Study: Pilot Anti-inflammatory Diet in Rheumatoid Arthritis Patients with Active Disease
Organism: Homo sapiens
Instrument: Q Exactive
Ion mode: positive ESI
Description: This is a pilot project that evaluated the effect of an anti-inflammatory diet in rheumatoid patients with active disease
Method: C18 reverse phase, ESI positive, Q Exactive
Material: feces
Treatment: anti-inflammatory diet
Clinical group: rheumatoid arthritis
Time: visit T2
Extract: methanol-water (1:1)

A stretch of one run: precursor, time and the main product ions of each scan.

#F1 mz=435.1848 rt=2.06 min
MZ height
66.9151 52
70.0657 170
72.0815 83
84.0814 102
86.0970 124
91.0534 57
110.0716 132
113.8583 53
129.1021 68
229.0578 57
309.2327 111
435.1833 999

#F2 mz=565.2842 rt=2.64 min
MZ height
70.0660 132
72.0816 66
84.0814 67
86.0973 133
116.0710 72
136.0760 73
164.8743 36
355.9438 38
383.2630 38
433.7685 52
565.2830 999

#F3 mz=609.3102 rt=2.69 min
MZ height
51.0360 33
58.0369 47
65.9411 36
70.0658 125
72.0816 96
84.0814 50
86.0970 127
129.1024 73
541.6191 55
609.3106 999

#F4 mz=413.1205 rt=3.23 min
MZ height
55.0551 56
70.0658 82
83.0861 87
84.0816 53
84.9179 51
86.0972 148
89.0599 59
107.0493 45
126.0918 135
141.0735 47
166.0868 74
187.1486 66
288.1224 80
345.4243 56
413.1195 999

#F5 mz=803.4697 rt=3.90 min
MZ height
64.0059 29
84.0813 44
148.1122 355
165.1379 31
166.0873 38
172.9372 33
180.1018 999
192.1022 56
209.1287 132
271.1262 39
303.1697 439
305.1864 80
343.2040 45
374.2068 111
387.2151 235
388.2226 150
499.2916 37
511.2893 145
513.3064 134
608.2824 39
710.9166 38

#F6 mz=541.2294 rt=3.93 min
MZ height
81.9610 48
89.0600 46
133.0865 60
162.1124 999
163.1159 253
180.1020 70
208.7630 54
244.9226 57
276.0009 47
309.1956 58
313.1517 581
462.3843 50
477.6999 52
541.2294 205

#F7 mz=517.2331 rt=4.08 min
MZ height
121.0890 46
126.0912 65
142.9385 421
377.1258 151
392.1485 999
393.1567 310
394.1658 67
517.2308 191

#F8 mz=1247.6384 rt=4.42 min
MZ height
180.1020 313
252.0326 31
293.0951 21
305.0937 22
329.0943 34
333.1253 72
347.1051 180
359.1056 270
364.1194 31
365.1158 999
366.1195 24
377.1152 33
401.1148 21
472.1893 104
526.1985 40
651.2835 282

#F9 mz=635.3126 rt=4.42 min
MZ height
67.0854 26
164.0471 107
180.1018 115
201.8145 30
206.0473 39
224.0589 188
242.0700 70
304.9422 29
331.1391 338
343.1403 267
349.1024 62
349.1436 999
367.1533 343
385.1428 61
403.1508 32
456.2150 69
510.2237 158
511.3913 34
555.6735 39
584.5500 35
611.7781 42
635.3193 112

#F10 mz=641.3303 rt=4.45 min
MZ height
111.9892 30
180.1009 33
187.2150 35
212.0661 410
224.0656 999
315.1676 212
337.1502 818
349.1493 121
355.1581 42
436.9668 37
619.2579 34

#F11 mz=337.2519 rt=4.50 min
MZ height
81.0704 64
95.0859 73
107.0859 62
121.1015 81
143.0856 90
145.1012 64
159.1171 66
161.1326 66
199.1484 66
209.1327 124
211.1478 91
213.1645 87
223.1479 71
225.1649 126
227.1431 88
229.1591 59
237.1639 125
255.1742 198
281.1922 100
309.2571 120
319.2423 390
337.2552 999

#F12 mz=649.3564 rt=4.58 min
MZ height
107.0918 41
148.0734 288
190.0837 244
202.0839 999
232.0939 60
281.1624 86
298.1677 45
313.1518 310
315.1317 78
315.1670 643
325.1519 134
327.1677 301
385.4313 49
393.3204 49
448.2030 46
465.0794 56
492.2472 146
617.3318 227

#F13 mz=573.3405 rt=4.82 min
MZ height
136.1128 21
146.0575 191
148.0733 260
157.2040 21
184.0730 35
186.9244 22
202.0838 999
281.1624 70
281.2228 25
315.1676 746
315.2043 36
327.1681 342
396.9428 22
573.3391 142

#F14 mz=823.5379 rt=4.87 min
MZ height
95.0026 65
98.0859 43
297.3453 49
413.2348 401
431.2479 777
449.2572 999
467.2666 183

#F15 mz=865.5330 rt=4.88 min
MZ height
80.9484 999
82.9454 57
415.2862 23
437.2627 239
473.2406 477
473.3224 136

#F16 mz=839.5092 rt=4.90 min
MZ height
53.9000 51
60.0728 58
153.9414 65
207.1915 78
369.2614 70
409.1820 193
411.1983 999
427.1907 179
429.2090 867
447.2102 277
465.2144 183
467.5366 78

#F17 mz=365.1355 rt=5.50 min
MZ height
80.0496 55
89.0419 57
102.9180 68
132.0390 69
211.1484 119
283.2415 95
293.3069 68
309.2201 68
309.2522 148
365.1352 999

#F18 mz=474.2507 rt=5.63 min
MZ height
96.0768 63
108.8431 62
140.8759 61
185.0111 114
203.0206 272
237.0437 63
309.7681 65
326.1542 93
337.1471 101
339.1615 274
341.1787 114
357.1729 206
359.1881 373
410.4709 66
411.1847 82
413.1989 484
415.2141 999
433.2245 830
451.2328 497
469.2464 852

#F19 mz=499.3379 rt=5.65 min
MZ height
66.8970 323
84.0813 654
123.1333 436
124.0395 999
335.2570 901
336.2621 519
393.3656 426
417.2088 814
435.2175 645
469.3631 604
471.2423 583
481.3270 497

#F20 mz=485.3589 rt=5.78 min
MZ height
86.0914 44
86.0967 54
149.9375 52
187.0366 69
278.3384 56
318.3032 58
321.2755 244
321.8549 65
345.2383 101
485.3630 999

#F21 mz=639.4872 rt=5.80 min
MZ height
321.2099 454
339.2207 999
357.2313 588
375.2425 46
639.4844 93

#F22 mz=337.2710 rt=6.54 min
MZ height
131.0004 60
143.0002 76
157.0160 72
167.0365 89
169.0159 102
170.9951 100
171.0315 73
174.9901 262
181.0521 76
185.0111 201
189.0055 670
199.0257 102
201.0055 64
203.0213 179
213.0417 56
225.0419 228
229.0369 72
239.0575 152
267.0889 128
269.1045 69
335.1509 72
337.2712 999

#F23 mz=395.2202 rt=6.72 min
MZ height
116.9722 273
116.9847 159
131.0004 223
143.0006 174
145.0159 242
157.0157 170
158.9954 339
167.0363 155
169.0520 125
170.9954 169
173.0106 567
174.9898 691
177.0058 389
181.0528 187
185.0110 182
187.0265 201
189.0058 618
199.0261 252
203.0217 174
313.1666 451
331.1775 999
349.1894 447

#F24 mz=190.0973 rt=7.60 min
MZ height
66.0347 79
84.0449 142
107.0608 250
108.0561 66
125.0709 241
148.0867 112
149.0713 57
149.0823 81
173.0823 78
190.0962 999

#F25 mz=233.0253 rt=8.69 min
MZ height
83.0611 134
87.9775 514
104.0086 999
105.0041 192
147.0141 311
148.0874 89
150.0672 145

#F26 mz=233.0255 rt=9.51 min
MZ height
83.0609 122
87.9776 513
104.0086 999
105.0042 151
123.1045 55
140.1258 58
147.0140 183
148.0877 74
150.0658 190
180.9927 64
187.8730 60

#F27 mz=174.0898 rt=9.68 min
MZ height
92.0372 90
99.9531 26
111.0558 63
133.0634 245
155.9463 32
165.0534 30
174.0899 999

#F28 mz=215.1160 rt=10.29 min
MZ height
51.9208 65
81.9220 69
133.0636 231
173.0824 310
174.0900 999
215.1166 482
